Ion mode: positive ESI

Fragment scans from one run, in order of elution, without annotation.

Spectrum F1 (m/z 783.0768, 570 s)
173.1572:31 175.1486:18 779.5512:29 779.5912:51 780.5129:18 780.5920:22 781.0378:22 781.4092:16 781.5096:35 783.0727:100

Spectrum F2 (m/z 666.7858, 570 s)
108.0847:36 123.0402:41 223.2351:34 283.2641:44 329.1564:35 662.1915:34 663.4560:100 664.4465:61 664.4855:41 666.7852:36

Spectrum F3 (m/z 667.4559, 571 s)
85.1029:9 99.0800:9 360.2450:8 619.3928:8 664.4641:8 664.5349:8 665.4423:29 665.5626:20 665.9278:8 667.4539:100

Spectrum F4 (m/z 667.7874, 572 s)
86.0583:5 99.0804:5 215.1505:5 233.1745:10 407.2990:5 651.5643:6 665.4316:13 665.5464:17 665.9578:17 667.7891:100

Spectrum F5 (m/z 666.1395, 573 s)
203.1471:47 262.2151:36 272.1709:44 439.1961:42 466.2814:40 495.2688:42 552.3337:36 659.9103:44 663.4799:45 664.4703:100

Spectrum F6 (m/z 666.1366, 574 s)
87.0457:86 327.0827:75 383.9300:75 409.2710:80 422.2962:77 495.2629:82 629.8598:95 660.4685:80 662.6325:84 663.4085:100

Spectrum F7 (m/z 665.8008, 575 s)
118.0824:57 186.1292:53 331.2202:53 384.1394:49 516.3489:49 544.8763:60 641.4382:68 662.4583:72 662.9937:87 663.4657:100

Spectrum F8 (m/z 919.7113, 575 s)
181.0868:6 275.0127:6 543.9738:5 789.9940:5 916.1238:10 916.6307:11 917.1161:5 917.6297:8 917.6796:8 919.7039:100

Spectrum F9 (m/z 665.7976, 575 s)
81.0316:69 137.1129:62 193.0187:53 234.8288:59 235.2174:53 273.1906:100 439.2061:63 662.4368:66 663.4405:87 663.4720:65

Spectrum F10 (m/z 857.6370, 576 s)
166.1269:4 485.3580:5 569.3431:5 606.2222:4 817.0443:4 824.5410:4 828.0146:4 853.6106:7 854.7441:6 857.6306:100

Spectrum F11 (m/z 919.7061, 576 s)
177.1136:5 191.1723:6 677.9670:7 766.9962:5 789.9902:7 915.6224:6 915.6763:5 916.0921:6 917.6861:10 919.7081:100

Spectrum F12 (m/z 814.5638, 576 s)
647.4926:9 733.7963:9 757.4278:10 785.5424:13 811.5190:10 811.5917:12 811.6487:10 812.5613:11 812.6448:12 814.5677:100

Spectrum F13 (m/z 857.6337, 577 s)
190.9121:5 217.1027:6 273.1476:4 636.3610:4 772.5182:8 773.0222:4 826.5278:5 853.6838:4 854.5916:4 857.6301:100

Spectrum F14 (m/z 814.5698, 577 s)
117.0895:6 129.0711:5 301.7227:4 583.9008:4 727.9979:7 761.1300:5 811.6163:5 812.5552:7 812.5961:9 814.5676:100

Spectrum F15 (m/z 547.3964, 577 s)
193.0118:22 194.0171:9 298.3457:11 299.3520:12 305.1392:100 306.1459:20 323.1531:15 324.1561:12 544.8917:11 545.3932:10

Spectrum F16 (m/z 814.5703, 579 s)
117.0974:3 255.2236:2 285.8514:3 447.3029:3 798.0396:4 811.5800:4 812.1106:6 812.5905:7 813.0396:4 814.5704:100

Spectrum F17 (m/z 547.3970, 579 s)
93.0689:11 193.0122:28 298.3494:41 305.1371:100 306.1400:29 323.1493:20 331.1376:12 544.3946:20 544.8914:16 545.4072:56

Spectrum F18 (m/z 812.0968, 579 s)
81.0306:55 283.2642:60 727.4985:60 783.4741:64 808.5251:72 808.6580:67 809.0477:100 809.4932:85 809.5613:63 810.5524:55

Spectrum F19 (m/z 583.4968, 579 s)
152.0049:30 180.1058:35 189.1108:29 224.0985:37 295.1487:45 413.9842:32 547.4119:35 558.0189:78 581.4139:63 581.4748:100

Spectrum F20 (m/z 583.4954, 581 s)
123.0415:7 157.0873:8 217.1047:10 246.0065:8 247.2381:8 415.0078:7 523.1713:7 557.9999:16 581.4763:13 583.4920:100

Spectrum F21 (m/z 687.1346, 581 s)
186.1267:12 403.2448:12 659.9475:10 683.4928:48 683.9956:47 684.4825:30 684.9802:25 685.4363:48 685.5801:14 687.1349:100

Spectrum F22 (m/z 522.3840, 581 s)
113.0607:7 139.0397:7 190.9005:9 209.0783:8 264.2654:8 403.2444:9 519.3343:25 519.3793:8 520.2708:8 522.3818:100

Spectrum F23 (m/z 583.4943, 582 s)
137.0643:5 284.2888:5 309.1194:6 415.2004:7 475.9984:6 558.0189:11 581.2733:8 581.3350:7 581.4823:12 583.4898:100

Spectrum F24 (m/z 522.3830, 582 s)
101.0575:5 253.1411:6 266.2471:5 286.2827:6 311.2856:8 326.1172:5 336.2162:5 365.0968:5 518.4665:6 522.3813:100

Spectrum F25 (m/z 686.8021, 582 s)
185.1173:9 197.1199:8 403.2424:13 629.8073:11 683.4830:35 683.5531:12 683.9817:30 684.4811:17 684.5480:13 686.8013:100

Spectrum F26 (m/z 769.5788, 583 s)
175.1343:6 191.9128:5 683.5027:4 766.5692:6 766.6115:7 767.0118:9 767.5005:7 767.5479:5 768.0327:6 769.5802:100

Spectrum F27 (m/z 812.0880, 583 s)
267.1681:50 371.2403:62 479.0567:53 719.4882:67 802.0928:50 807.0912:62 809.5618:100 810.0287:78 810.5087:64 810.5506:56

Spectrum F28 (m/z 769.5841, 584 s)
311.2929:9 437.2799:9 530.3243:9 563.3642:10 715.4690:12 734.6851:10 754.6401:9 767.4772:20 767.5959:12 769.5847:100

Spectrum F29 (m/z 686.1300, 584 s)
215.1449:14 243.1659:12 614.8023:12 679.4655:12 683.4846:55 683.5417:35 683.9767:58 684.4724:37 684.5472:35 686.1248:100

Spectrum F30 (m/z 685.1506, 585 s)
175.1334:11 325.2218:11 408.7740:11 681.4543:12 682.4720:21 682.9743:11 683.4335:16 683.4789:31 683.5440:100 683.6000:10

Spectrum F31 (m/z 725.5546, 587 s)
117.0883:6 275.9324:6 316.1928:6 438.0355:6 511.3340:8 672.1000:6 721.7777:7 723.4714:7 723.5495:9 725.5515:100

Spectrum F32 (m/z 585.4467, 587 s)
123.0420:9 190.9012:6 401.3629:4 405.0240:5 558.0010:7 558.0447:7 582.3650:7 583.2430:6 583.3885:9 585.4475:100

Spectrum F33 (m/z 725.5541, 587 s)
123.0787:8 283.2637:9 305.1787:7 339.2731:8 706.6643:8 707.5992:8 721.9872:9 722.9551:7 723.5723:18 725.5516:100

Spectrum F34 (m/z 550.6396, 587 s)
127.1142:15 267.1458:14 296.3255:26 298.3472:100 299.3065:14 299.3454:16 445.3036:13 478.5701:14 536.2974:13 547.3682:23

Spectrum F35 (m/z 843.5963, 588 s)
116.9824:19 255.1625:17 289.1685:15 497.0481:17 839.5536:24 840.5663:17 841.5348:18 841.5657:20 841.6167:23 843.5988:100

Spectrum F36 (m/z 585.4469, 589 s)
173.0817:2 182.1015:2 190.9018:3 529.3935:5 531.8178:2 558.0196:2 582.6433:2 583.3264:2 583.3806:3 585.4483:100

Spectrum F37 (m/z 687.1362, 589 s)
87.0487:4 125.0749:4 283.2691:5 306.2026:5 438.2885:7 632.9294:4 683.9886:4 684.4646:8 685.4623:10 687.1381:100

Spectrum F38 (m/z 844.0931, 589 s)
135.0527:6 170.2088:6 518.3632:6 615.8959:8 827.0756:10 840.5790:17 841.0596:6 841.1052:7 841.9105:13 844.0919:100

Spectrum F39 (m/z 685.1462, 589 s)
255.1591:32 603.9614:34 659.4354:32 670.4636:33 681.5276:74 682.5281:100 682.9604:48 683.3444:37 683.4990:58 683.5670:40

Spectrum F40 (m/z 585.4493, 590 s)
93.0741:5 121.9660:4 265.1080:4 301.1713:5 325.3281:5 328.2921:6 399.1751:4 583.2349:6 583.2758:5 585.4467:100

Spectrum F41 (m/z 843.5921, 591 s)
214.1564:3 839.5728:5 840.0640:3 840.5770:3 840.6229:4 841.1133:9 841.2457:3 841.5800:5 841.6187:8 843.5896:100

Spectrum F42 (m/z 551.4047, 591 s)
150.0346:5 163.1356:5 180.9751:5 235.9848:6 267.1213:10 296.3364:6 298.3481:42 549.3762:7 549.8799:5 551.4027:100

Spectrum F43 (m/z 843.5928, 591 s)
115.1138:4 253.1124:3 756.5381:3 839.5651:3 839.6827:4 840.0735:3 840.5811:5 841.0961:6 841.6088:11 843.5934:100

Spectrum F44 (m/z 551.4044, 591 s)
217.1042:7 246.8738:5 298.2745:5 298.3482:32 299.2321:5 299.3485:11 301.1652:5 309.1627:6 549.4561:7 551.4050:100

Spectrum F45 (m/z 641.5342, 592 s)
355.9282:5 554.0250:5 564.8708:5 624.5916:5 638.4658:7 638.9576:9 639.4235:5 639.5095:19 639.9545:6 641.5300:100

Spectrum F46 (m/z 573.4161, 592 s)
84.0463:7 117.0919:8 202.9673:6 301.0889:9 570.0552:11 570.4064:24 570.7242:25 571.3914:15 571.4448:7 573.4177:100

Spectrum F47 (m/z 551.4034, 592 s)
148.0845:3 296.3276:5 298.3488:16 299.3441:3 386.3296:3 523.1503:3 549.3184:6 549.3758:8 549.6157:3 551.4008:100

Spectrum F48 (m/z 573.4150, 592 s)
183.0621:12 263.1895:13 313.1270:13 553.4173:17 570.0602:21 570.3885:71 570.7266:60 571.0480:13 571.4154:39 573.4131:100

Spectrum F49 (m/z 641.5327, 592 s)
109.0666:4 283.2621:4 411.1956:4 638.4437:5 638.4979:7 638.5410:4 639.4588:7 639.5218:21 639.9590:5 641.5344:100

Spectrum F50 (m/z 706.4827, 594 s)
186.1276:13 309.2799:12 612.9175:15 702.5181:15 704.3560:19 704.4409:15 704.4744:26 704.7715:15 704.8306:18 706.4848:100

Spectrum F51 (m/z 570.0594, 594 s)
169.1922:17 181.0859:18 253.1098:23 253.1449:16 295.2100:16 312.1536:23 490.0037:15 517.2499:17 550.5228:16 570.0580:100

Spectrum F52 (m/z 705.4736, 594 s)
81.0334:14 302.2166:20 321.2086:15 686.7985:15 701.9525:23 702.9977:38 703.3989:25 703.4987:17 703.5471:31 705.4836:100

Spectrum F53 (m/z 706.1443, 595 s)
272.1912:10 308.0991:10 351.2065:10 702.4771:17 702.5310:14 703.0382:12 703.4944:18 703.5362:13 704.4764:17 706.1547:100

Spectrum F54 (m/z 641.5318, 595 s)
233.1742:7 552.6732:9 588.4181:8 637.5071:8 638.4377:19 638.4930:38 638.9586:11 639.2822:12 639.5159:19 641.5284:100

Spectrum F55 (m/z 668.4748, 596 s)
283.2565:21 405.1770:12 665.4286:21 665.4602:20 665.5363:75 665.9540:14 665.9924:13 666.4441:17 666.5390:53 668.4743:100

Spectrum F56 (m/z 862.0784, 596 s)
233.1749:16 309.2746:13 437.9120:15 650.7009:13 822.5180:22 828.1967:14 858.1053:14 858.9584:16 859.5765:19 862.0855:100

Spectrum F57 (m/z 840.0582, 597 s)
173.1536:16 283.2623:15 309.2754:19 445.1777:15 677.5847:13 786.1769:14 807.1047:18 837.6147:16 838.1069:13 840.0633:100

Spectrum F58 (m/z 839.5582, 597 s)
123.1130:10 135.1149:15 309.2722:26 758.5095:10 835.5877:10 836.0687:15 836.5306:10 837.0944:16 837.5640:26 839.5560:100

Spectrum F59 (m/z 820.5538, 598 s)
115.1156:9 197.0847:10 225.1040:7 283.2697:11 310.2879:8 736.9733:8 817.5460:93 818.0520:56 818.5693:29 820.5519:100

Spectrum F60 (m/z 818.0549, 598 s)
284.2677:18 309.2783:16 310.2888:22 525.5067:16 814.5520:24 815.0728:27 815.5216:22 815.5749:34 816.5247:17 818.0574:100

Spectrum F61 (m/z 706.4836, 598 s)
117.0905:8 267.1681:8 283.2574:9 305.8703:8 307.1619:8 703.4888:14 703.9980:11 704.4974:12 704.8369:8 706.4841:100

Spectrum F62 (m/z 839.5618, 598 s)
173.0791:13 249.0298:13 309.2797:17 672.4271:13 760.5045:15 765.8964:15 835.5746:17 836.5999:13 837.2366:16 839.5665:100

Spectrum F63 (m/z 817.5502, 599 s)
117.0910:15 124.0480:11 283.2622:20 309.2777:12 669.4698:13 730.4958:11 814.5559:17 815.0729:11 815.6571:12 817.5486:100

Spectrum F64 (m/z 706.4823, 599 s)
117.0889:5 186.1187:7 273.1890:4 702.9907:4 703.4825:11 703.9844:11 704.1544:5 704.4982:14 704.8023:4 706.4838:100

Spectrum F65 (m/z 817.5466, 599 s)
167.9711:7 204.0568:6 235.0924:9 309.2773:8 739.0231:7 802.7241:7 815.0764:9 815.5624:12 815.6665:8 817.5491:100

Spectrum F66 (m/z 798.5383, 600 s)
283.2669:6 309.2836:8 738.9880:6 773.5239:7 795.5328:86 795.9269:7 796.0356:100 796.5384:57 797.0364:17 798.5431:51

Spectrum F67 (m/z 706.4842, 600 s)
115.0763:5 186.1233:5 379.2183:5 389.2498:5 702.4845:5 703.4780:16 703.5170:10 703.9877:6 704.4896:10 706.4835:100

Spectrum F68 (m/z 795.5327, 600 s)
265.2474:7 283.2620:9 284.2590:12 309.2768:12 772.1409:7 791.5308:9 791.8807:7 793.0393:17 793.5120:8 795.5345:100

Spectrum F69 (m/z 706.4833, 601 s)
195.1535:4 262.1484:3 325.8783:4 344.8941:3 699.9988:3 703.4854:8 704.0063:5 704.4738:7 704.5183:6 706.4855:100

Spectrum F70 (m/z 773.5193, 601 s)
109.0763:8 283.2608:9 309.2808:9 429.4110:6 769.5530:13 770.5569:8 771.0444:12 771.5206:12 771.5708:13 773.5204:100

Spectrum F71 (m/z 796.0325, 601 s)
309.2767:8 310.3032:7 691.5015:5 753.0100:5 792.0357:5 792.4977:6 793.0509:11 793.5471:11 793.5986:8 796.0337:100

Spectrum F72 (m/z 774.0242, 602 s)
283.2629:10 309.2694:16 460.8195:6 716.5344:5 762.5245:4 770.0211:8 770.5098:5 771.0549:5 771.5333:11 774.0242:100

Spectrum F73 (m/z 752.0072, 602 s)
87.0562:15 228.8197:12 309.2782:19 467.3046:9 747.9952:8 749.0181:9 749.5095:16 750.0305:11 750.1536:8 752.0082:100

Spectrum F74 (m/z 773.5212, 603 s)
377.1823:8 444.2640:8 663.4550:8 685.4448:8 769.8320:8 769.8732:12 771.0568:18 771.5198:21 772.0128:8 773.5236:100

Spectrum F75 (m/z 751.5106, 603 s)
87.0571:9 283.2608:17 748.0049:9 748.5291:10 749.0046:11 749.0438:9 749.1652:11 749.5138:21 749.8381:30 751.5080:100

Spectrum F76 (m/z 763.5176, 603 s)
98.0722:18 101.0707:100 309.2790:15 706.1483:21 706.4786:15 706.8226:11 760.5137:64 761.0278:26 761.5104:31 761.5979:9

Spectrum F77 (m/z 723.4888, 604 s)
383.1405:6 439.2059:7 495.2693:14 551.3281:11 607.3874:6 663.4518:16 664.4558:11 685.4342:100 686.4374:30 687.4404:4

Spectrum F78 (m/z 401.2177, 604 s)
133.1047:7 159.9688:7 262.0457:14 352.6811:40 353.1843:26 353.6695:12 354.1667:8 369.0011:8 389.7077:10 399.3078:100

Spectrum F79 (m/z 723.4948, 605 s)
383.1388:6 439.2018:7 495.2642:12 551.3312:10 552.3306:5 607.3913:7 663.4562:22 664.4558:8 685.4340:100 686.4384:29

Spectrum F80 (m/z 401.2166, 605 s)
115.9656:8 193.0788:6 271.1115:10 344.6691:13 352.6804:57 353.1977:15 353.6831:14 354.6815:7 380.7040:12 399.3069:100

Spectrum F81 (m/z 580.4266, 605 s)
99.0804:3 131.0912:4 158.9620:2 313.2356:3 367.1897:3 481.0384:2 576.5982:2 577.4717:4 578.5001:4 580.4248:100

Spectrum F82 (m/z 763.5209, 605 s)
101.0702:100 706.1525:7 706.4837:8 729.9849:7 760.2438:6 760.5111:42 761.0117:17 761.0682:6 761.5238:16 761.6335:8

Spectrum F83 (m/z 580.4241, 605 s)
209.1060:2 211.0943:2 218.0204:2 349.2505:2 569.9429:2 577.4797:3 578.3892:2 578.4780:2 578.6619:3 580.4250:100

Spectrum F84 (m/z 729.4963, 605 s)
309.2786:2 685.2418:2 685.4357:100 686.4423:51 687.4382:12 688.4481:3 725.8052:4 727.0106:5 727.4605:2 729.4933:17

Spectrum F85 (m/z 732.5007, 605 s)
152.9681:6 309.2744:7 437.7507:7 687.4456:9 707.4519:7 729.4973:100 730.0013:84 730.5042:46 730.5791:11 732.4994:46

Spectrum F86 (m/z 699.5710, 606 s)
117.0906:9 186.1239:7 235.1575:6 244.1693:7 438.2905:12 612.9117:7 696.4861:12 697.5011:32 697.9975:48 699.5743:100

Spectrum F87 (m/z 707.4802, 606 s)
283.2587:9 309.2808:15 467.3059:12 687.4652:9 704.0006:9 704.4992:12 704.8321:10 705.4865:11 705.8257:10 707.4837:100

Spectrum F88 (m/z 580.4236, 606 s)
117.0922:3 127.1506:3 214.1608:3 233.1712:2 282.2843:2 576.9476:2 577.3550:2 577.4905:5 578.4893:4 580.4228:100

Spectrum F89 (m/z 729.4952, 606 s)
685.4361:100 686.4390:70 687.4429:15 688.4338:8 706.8175:10 725.4999:7 725.8165:9 726.1608:11 727.5061:8 729.4916:67

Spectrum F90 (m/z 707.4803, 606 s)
195.0980:7 309.2837:10 496.3478:10 687.1248:7 701.9606:7 704.0011:8 704.4900:17 705.0022:14 705.6075:8 707.4803:100

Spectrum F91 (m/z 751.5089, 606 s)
309.2842:10 505.3379:5 512.0026:5 577.3281:5 746.9174:5 748.5346:5 749.1587:5 749.5007:5 749.8452:7 751.5106:100

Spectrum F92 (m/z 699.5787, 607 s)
256.1250:4 273.1873:4 380.2468:4 409.2722:5 438.3163:5 596.4316:4 697.3550:5 697.5037:22 698.0011:30 699.5718:100

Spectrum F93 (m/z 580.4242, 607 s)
81.0318:1 123.0487:1 285.3029:1 569.9291:1 577.3848:2 577.4429:2 578.4631:2 578.6693:3 578.9141:1 580.4230:100

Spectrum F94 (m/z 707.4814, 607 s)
83.0838:4 380.2714:5 446.2836:4 574.8653:4 680.4676:4 703.9966:4 705.0170:7 705.5028:15 705.9697:6 707.4819:100

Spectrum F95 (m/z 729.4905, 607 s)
685.4343:82 686.4467:31 687.4418:15 725.4962:13 725.8376:18 726.1653:20 726.5010:14 727.4109:6 727.5536:6 729.4993:100

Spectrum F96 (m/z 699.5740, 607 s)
186.1232:9 302.2162:5 309.2788:8 389.2552:6 696.2259:5 696.4688:5 697.4421:5 697.4952:26 698.0015:18 699.5743:100

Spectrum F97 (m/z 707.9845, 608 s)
108.0887:7 175.1322:5 283.2652:5 672.9762:5 705.0139:7 705.4287:6 705.4935:8 706.1469:97 706.4799:100 707.9849:59

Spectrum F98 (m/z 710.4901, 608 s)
215.1499:5 695.9644:8 706.4791:14 706.8185:46 707.1584:24 707.4850:100 707.9878:57 708.4841:32 708.9850:9 710.4877:46

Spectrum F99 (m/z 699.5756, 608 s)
157.1053:6 166.0914:4 228.8129:5 612.4194:6 681.4865:4 696.4723:9 697.4985:43 697.7993:5 697.9995:20 699.5767:100

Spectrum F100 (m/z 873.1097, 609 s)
215.1013:4 856.0469:4 868.5672:4 869.6105:6 870.1352:7 870.6208:9 871.1415:13 871.5551:5 871.6089:10 873.1145:100
